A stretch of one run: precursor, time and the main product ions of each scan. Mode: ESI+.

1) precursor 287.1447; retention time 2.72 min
{111.0059 ... 58; 119.0844 ... 63; 159.0835 ... 45; 168.0676 ... 22; 185.0680 ... 29; 228.1117 ... 45; 258.1026 ... 35; 271.1680 ... 73; 285.2810 ... 45; 287.1468 ... 1000}

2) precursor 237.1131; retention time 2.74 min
{120.0795 ... 208; 166.1232 ... 272; 178.0913 ... 228; 191.1450 ... 233; 192.0971 ... 634; 192.1397 ... 168; 219.0982 ... 1000; 220.0993 ... 158; 220.1373 ... 218}

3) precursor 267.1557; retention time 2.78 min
{187.0776 ... 51; 222.1175 ... 47; 249.1111 ... 1000; 250.1166 ... 185; 265.1031 ... 42; 267.1555 ... 512}

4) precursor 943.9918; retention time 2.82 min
{163.0730 ... 168; 185.0611 ... 157; 229.0839 ... 133; 249.1172 ... 446; 266.1260 ... 133; 326.1872 ... 129; 453.9396 ... 123; 505.1451 ... 133; 598.1713 ... 143; 943.9987 ... 1000}

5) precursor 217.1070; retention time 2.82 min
{131.0478 ... 742; 175.1083 ... 1000; 215.1986 ... 613}

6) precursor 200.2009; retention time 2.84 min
{102.0898 ... 128; 115.0889 ... 121; 116.1085 ... 73; 156.0643 ... 52; 176.9698 ... 132; 183.0235 ... 80; 200.1982 ... 1000}

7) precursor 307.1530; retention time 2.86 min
{101.0618 ... 133; 172.0903 ... 92; 182.0419 ... 98; 185.1103 ... 129; 206.0497 ... 94; 237.0268 ... 92; 248.0368 ... 164; 249.1511 ... 96; 305.1903 ... 112; 307.1575 ... 1000}

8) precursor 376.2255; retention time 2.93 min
{183.1015 ... 199; 185.1681 ... 242; 186.0838 ... 208; 195.1046 ... 247; 216.1113 ... 242; 217.1368 ... 921; 245.1349 ... 1000; 263.1467 ... 270; 321.1803 ... 194; 321.2004 ... 216}

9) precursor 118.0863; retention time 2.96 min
{101.0595 ... 173; 118.0863 ... 1000}

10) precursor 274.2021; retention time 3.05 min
{102.0578 ... 45; 107.0466 ... 35; 116.0677 ... 88; 143.0709 ... 36; 162.0735 ... 75; 180.1824 ... 52; 214.1842 ... 187; 221.1622 ... 64; 255.1345 ... 37; 274.2004 ... 1000}

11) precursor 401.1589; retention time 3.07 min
{167.0674 ... 403; 211.0984 ... 390; 217.0861 ... 378; 233.0844 ... 543; 263.1052 ... 411; 291.1043 ... 448; 315.0905 ... 374; 321.1142 ... 382; 399.1931 ... 423; 401.1629 ... 1000}

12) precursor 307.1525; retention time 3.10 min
{151.0158 ... 41; 163.1080 ... 43; 207.1385 ... 32; 227.1544 ... 38; 231.1035 ... 41; 263.0837 ... 41; 283.0152 ... 57; 289.1384 ... 34; 305.1629 ... 43; 307.1545 ... 1000}

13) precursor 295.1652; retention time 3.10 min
{96.0521 ... 147; 139.1077 ... 173; 141.0923 ... 95; 169.9982 ... 123; 187.0469 ... 126; 201.1252 ... 106; 208.9866 ... 135; 277.1446 ... 197; 278.1566 ... 114; 295.1680 ... 1000}

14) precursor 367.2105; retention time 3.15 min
{131.0856 ... 441; 140.0633 ... 720; 183.0988 ... 357; 225.0972 ... 413; 251.1094 ... 385; 257.1558 ... 455; 306.1383 ... 385; 345.2231 ... 462; 365.1374 ... 623; 365.1791 ... 1000}

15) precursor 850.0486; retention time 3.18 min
{207.1217 ... 56; 299.9342 ... 84; 319.9261 ... 54; 391.9349 ... 54; 563.9646 ... 75; 655.9982 ... 51; 675.9848 ... 142; 808.0020 ... 1000; 809.0009 ... 157; 850.0507 ... 422}

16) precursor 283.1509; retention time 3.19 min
{161.0613 ... 161; 205.1970 ... 156; 209.1240 ... 145; 225.0914 ... 112; 225.2201 ... 132; 238.0833 ... 138; 243.2256 ... 268; 264.1052 ... 118; 281.1382 ... 163; 283.1473 ... 1000}

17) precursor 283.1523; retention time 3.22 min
{101.0615 ... 210; 107.0889 ... 176; 143.1107 ... 219; 165.0649 ... 204; 174.0977 ... 302; 201.1914 ... 188; 245.1585 ... 182; 249.1622 ... 231; 265.2595 ... 222; 283.1494 ... 1000}

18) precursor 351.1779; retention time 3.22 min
{101.0687 ... 145; 123.0484 ... 203; 167.1763 ... 166; 268.0648 ... 208; 272.0368 ... 145; 291.1281 ... 235; 327.1605 ... 237; 331.1871 ... 185; 335.2234 ... 343; 351.1756 ... 1000}

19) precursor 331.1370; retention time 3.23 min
{93.0644 ... 195; 127.0723 ... 219; 149.0604 ... 733; 181.0490 ... 471; 197.0826 ... 198; 213.0534 ... 261; 228.9445 ... 300; 253.0725 ... 1000; 267.1808 ... 225; 271.0871 ... 228}

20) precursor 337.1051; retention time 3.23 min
{165.1089 ... 76; 179.1089 ... 67; 197.0434 ... 63; 291.1938 ... 65; 319.1948 ... 69; 320.1928 ... 63; 331.2201 ... 84; 335.1512 ... 70; 335.1881 ... 117; 337.1065 ... 1000}

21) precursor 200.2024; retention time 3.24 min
{88.0801 ... 159; 91.0555 ... 134; 98.0577 ... 111; 121.0991 ... 118; 153.0535 ... 109; 172.0729 ... 143; 174.1485 ... 88; 183.1428 ... 150; 184.0645 ... 65; 200.2009 ... 1000}

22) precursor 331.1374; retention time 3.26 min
{143.1027 ... 259; 149.0596 ... 443; 181.0532 ... 363; 197.0802 ... 194; 243.0882 ... 360; 253.0781 ... 936; 271.0795 ... 1000; 272.0949 ... 240; 273.2144 ... 191; 274.1912 ... 185}

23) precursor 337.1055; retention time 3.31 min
{114.0346 ... 63; 120.0825 ... 67; 130.0667 ... 58; 139.0476 ... 67; 153.0930 ... 93; 223.0945 ... 49; 247.1246 ... 44; 311.1898 ... 50; 335.2171 ... 62; 337.1054 ... 1000}

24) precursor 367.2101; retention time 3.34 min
{117.0925 ... 58; 251.1250 ... 335; 252.1295 ... 68; 255.1867 ... 52; 265.1439 ... 71; 309.1652 ... 86; 349.2163 ... 54; 365.1362 ... 171; 365.1940 ... 191; 367.2125 ... 1000}

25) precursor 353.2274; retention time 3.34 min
{133.0864 ... 170; 139.1490 ... 154; 198.1023 ... 140; 237.1085 ... 170; 253.1427 ... 177; 283.1568 ... 245; 299.2121 ... 147; 351.1809 ... 321; 351.2145 ... 975; 353.2304 ... 1000}

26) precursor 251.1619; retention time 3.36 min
{113.1339 ... 114; 191.1085 ... 71; 225.0576 ... 65; 245.1114 ... 68; 251.1609 ... 1000}

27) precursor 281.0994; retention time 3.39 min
{99.0454 ... 45; 101.0586 ... 62; 156.0758 ... 41; 179.1360 ... 41; 183.0852 ... 37; 235.1215 ... 48; 257.0770 ... 32; 265.1335 ... 43; 279.1539 ... 37; 281.0976 ... 1000}

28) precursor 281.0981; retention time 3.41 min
{149.0230 ... 98; 150.0321 ... 95; 153.1660 ... 112; 179.1102 ... 91; 223.0446 ... 107; 225.0852 ... 90; 245.2243 ... 148; 279.1335 ... 119; 279.1661 ... 110; 281.0995 ... 1000}

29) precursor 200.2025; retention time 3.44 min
{102.0867 ... 167; 139.0773 ... 190; 155.0630 ... 122; 155.1043 ... 352; 166.1807 ... 46; 173.1137 ... 142; 181.1589 ... 152; 183.0995 ... 106; 200.1992 ... 1000}

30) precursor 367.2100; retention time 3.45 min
{86.0625 ... 215; 167.0715 ... 264; 250.1204 ... 215; 251.1242 ... 341; 257.0618 ... 232; 258.0294 ... 212; 292.0852 ... 257; 365.1304 ... 572; 365.1848 ... 412; 367.2147 ... 1000}

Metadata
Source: Homo sapiens
Acquired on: maXis
Preparation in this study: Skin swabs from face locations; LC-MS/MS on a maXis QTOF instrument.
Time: day 14, 24 hours after use
Material: facial skin swab
Treatment: Colgate facial cleanser
Data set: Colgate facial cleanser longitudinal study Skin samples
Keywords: Facial cleanser, skin, temporal
